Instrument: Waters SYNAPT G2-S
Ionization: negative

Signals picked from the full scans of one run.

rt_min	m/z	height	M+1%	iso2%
2.57	878.126	4.7e2	56	-
2.57	804.122	4.5e2	-	-
2.57	827.042	4.3e2	-	-
2.57	384.076	4.1e2	-	-
2.60	419.119	4.5e3	19	-
2.60	413.102	3.6e3	20	-
2.60	555.093	3.6e3	35	-
2.60	222.030	3.4e3	-	-
2.60	151.026	3.3e3	-	-
2.60	674.166	3.3e3	22	8
2.60	725.252	3.1e3	-	-
2.60	103.056	2.7e3	10	-
2.60	793.237	2.4e3	34	-
2.60	405.163	2.1e3	20	-
2.60	299.063	1.9e3	-	-
2.60	532.176	1.6e3	-	-
2.60	861.225	1.4e3	-	-
2.60	742.152	1.4e3	56	-
2.60	429.074	1.3e3	34	-
2.60	374.087	1.3e3	-	-
2.60	72.009	1.2e3	-	-
2.60	548.146	1.2e3	-	-
2.60	810.140	1.1e3	-	-
2.60	617.063	1.0e3	-	-
2.60	929.214	9.7e2	35	-
2.60	736.138	6.9e2	-	-
2.60	600.161	6.5e2	-	-
2.60	685.049	5.6e2	-	-
2.60	596.150	5.4e2	-	-
2.60	403.074	4.3e2	-	-
2.60	497.061	4.3e2	-	-
2.60	383.070	4.2e2	-	-
2.60	684.120	4.1e2	-	-
2.60	409.088	4.0e2	-	-
2.61	276.085	2.6e3	18	-
2.61	513.184	1.2e3	41	-
2.61	549.075	1.0e3	43	-
2.61	668.147	7.8e2	43	-
2.61	408.128	6.7e2	-	-
2.61	633.037	5.3e2	-	-
2.61	565.049	5.1e2	-	-
2.61	477.077	4.8e2	-	-
2.61	545.064	4.6e2	-	-
2.61	306.003	4.1e2	-	-
2.63	362.016	1.6e3	-	-
2.63	504.008	1.2e3	17	-
2.63	162.893	4.8e2	-	-
2.68	430.838	4.0e2	-	-
2.70	289.885	5.8e2	-	-
2.70	466.854	4.6e2	-	-
2.72	304.080	6.4e2	-	-
2.72	518.868	5.2e2	-	-
2.73	320.045	7.6e2	-	-
2.73	190.928	4.5e2	-	-
2.75	394.111	2.5e3	-	-
2.75	258.075	1.8e3	18	-
2.75	566.122	1.5e3	-	-
2.75	394.049	1.3e3	17	-
2.75	236.093	1.0e3	-	-
2.75	588.104	9.9e2	-	-
2.75	675.235	4.3e2	-	-
2.78	267.073	1.1e3	-	-
2.78	462.035	8.3e2	-	-
2.78	326.124	8.2e2	-	-
2.78	278.103	5.8e2	-	-
2.78	384.083	5.2e2	-	-
2.78	388.032	4.6e2	-	-
2.78	254.916	4.3e2	-	-
2.78	318.095	4.1e2	-	-
2.81	265.083	1.7e3	20	-
2.81	287.065	8.3e2	-	-
2.81	355.052	7.3e2	-	-
2.81	395.114	6.3e2	-	-
2.81	394.889	4.4e2	-	-
2.83	326.062	1.1e3	-	-
2.83	339.867	1.1e3	-	-
2.83	530.023	4.7e2	-	-
2.85	338.061	4.6e2	-	-
2.88	202.018	1.1e3	-	-
2.88	330.879	6.3e2	-	-
2.90	398.866	8.2e2	-	-
2.90	304.097	8.1e2	-	-
2.90	135.032	7.8e2	-	-
2.92	249.063	2.3e3	-	-
2.92	150.916	7.6e2	-	-
2.92	317.050	7.0e2	-	-
2.93	566.122	2.3e3	24	20
2.93	588.103	1.2e3	34	-
2.93	194.906	1.2e3	-	-
2.93	610.084	1.1e3	24	-
2.93	226.877	5.2e2	-	-
2.93	186.930	4.9e2	-	-
2.93	364.102	4.7e2	-	-
2.98	524.886	4.6e2	-	-
3.03	178.933	4.0e2	-	-
3.05	411.109	2.6e3	20	-
3.07	88.041	4.4e3	-	-
3.07	308.073	3.4e3	-	-
3.07	459.195	2.8e3	-	-
3.07	240.085	2.6e3	12	-
3.07	146.082	2.2e3	-	-
3.07	354.078	1.5e3	-	-
3.07	276.062	1.5e3	-	-
3.07	376.060	1.5e3	-	-
3.07	422.065	1.4e3	16	-
3.07	444.047	1.2e3	-	-
3.07	370.043	1.1e3	-	-
3.07	272.022	8.3e2	-	-
3.07	481.177	7.9e2	-	-
3.07	512.033	7.0e2	-	-
3.07	490.050	6.6e2	-	-
3.07	438.031	6.2e2	-	-
3.07	506.019	5.8e2	-	-
3.08	302.055	2.0e3	-	-
3.08	330.117	8.2e2	-	-
3.08	558.040	6.6e2	-	-
3.10	684.137	4.2e3	30	17
3.10	706.119	2.9e3	28	-
3.10	330.574	2.4e3	44	-
3.10	728.102	1.7e3	26	-
3.10	382.100	1.1e3	-	-
3.10	389.061	5.9e2	-	-
3.10	341.565	5.4e2	-	-
3.12	796.088	9.7e2	-	-
3.12	824.206	8.5e2	-	-
3.12	292.926	5.8e2	-	-
3.15	240.911	6.5e2	-	-
3.15	238.932	5.1e2	-	-
3.16	322.096	1.2e3	-	-
3.16	360.913	5.5e2	-	-
3.18	243.045	5.5e2	-	-
3.18	396.125	4.0e2	-	-
3.20	321.857	5.5e2	-	-
3.21	292.985	4.1e2	-	-
3.23	243.880	1.2e3	-	-
3.23	185.043	8.0e2	-	-
3.25	117.056	8.1e2	-	-
3.27	366.080	1.4e3	13	-
3.27	388.061	1.2e3	-	-
3.27	450.882	7.7e2	28	-
3.27	456.049	5.2e2	-	-
3.27	197.043	4.1e2	-	-
3.28	204.053	8.8e2	-	-
3.30	248.079	2.4e3	-	-
3.30	639.175	1.5e3	-	-
3.35	363.126	1.8e3	-	-
3.35	323.088	1.1e3	-	-
3.35	431.113	5.8e2	-	-
3.36	172.992	2.1e3	-	-
3.36	226.067	4.2e2	-	-
3.40	167.033	1.9e3	-	-
3.40	235.020	1.1e3	13	-
3.40	303.008	7.9e2	-	-
3.40	145.050	5.5e2	-	-
3.40	229.003	4.4e2	-	-
3.41	129.056	4.5e2	-	-
3.43	410.131	1.8e3	-	-
3.43	562.127	7.2e2	-	-
3.47	249.038	2.1e3	-	-
3.47	135.046	1.3e3	-	-
3.47	271.019	1.3e3	-	-
3.47	203.033	1.3e3	-	-
3.47	429.103	4.5e2	-	-
3.47	474.981	4.1e2	-	-
3.48	163.040	1.5e3	-	-
3.48	339.007	7.1e2	-	-
3.48	406.992	6.0e2	-	-
3.48	119.050	5.1e2	-	-
3.48	468.965	4.4e2	-	-
3.53	433.120	7.2e2	-	-
3.53	156.067	6.0e2	-	-
3.55	156.066	4.6e2	-	-
3.58	425.124	3.2e3	14	-
3.58	447.106	1.4e3	-	-
3.58	290.187	1.3e3	-	-
3.62	242.048	5.1e2	-	-
3.62	321.090	5.1e2	-	-
3.62	222.078	5.0e2	-	-
3.62	610.281	4.6e2	38	-
3.63	611.005	1.0e3	-	-
3.65	407.044	3.2e3	-	-
3.65	339.057	2.8e3	16	-
3.65	116.051	2.4e3	-	-
3.65	287.035	2.3e3	-	-
3.65	475.031	2.2e3	-	-
3.65	497.141	2.1e3	29	-
3.65	261.041	2.0e3	-	-
3.65	190.055	2.0e3	-	-
3.65	361.039	1.9e3	22	-
3.65	333.040	1.8e3	-	-
3.65	543.018	1.8e3	-	-
3.65	565.128	1.7e3	35	-
3.65	451.135	1.6e3	-	-
3.65	142.066	1.6e3	-	-
3.65	159.093	1.5e3	-	-
3.65	429.026	1.5e3	30	-
3.65	633.115	1.4e3	-	-
3.65	537.003	1.1e3	-	-
3.65	701.102	1.0e3	-	-
3.65	74.025	8.3e2	-	-
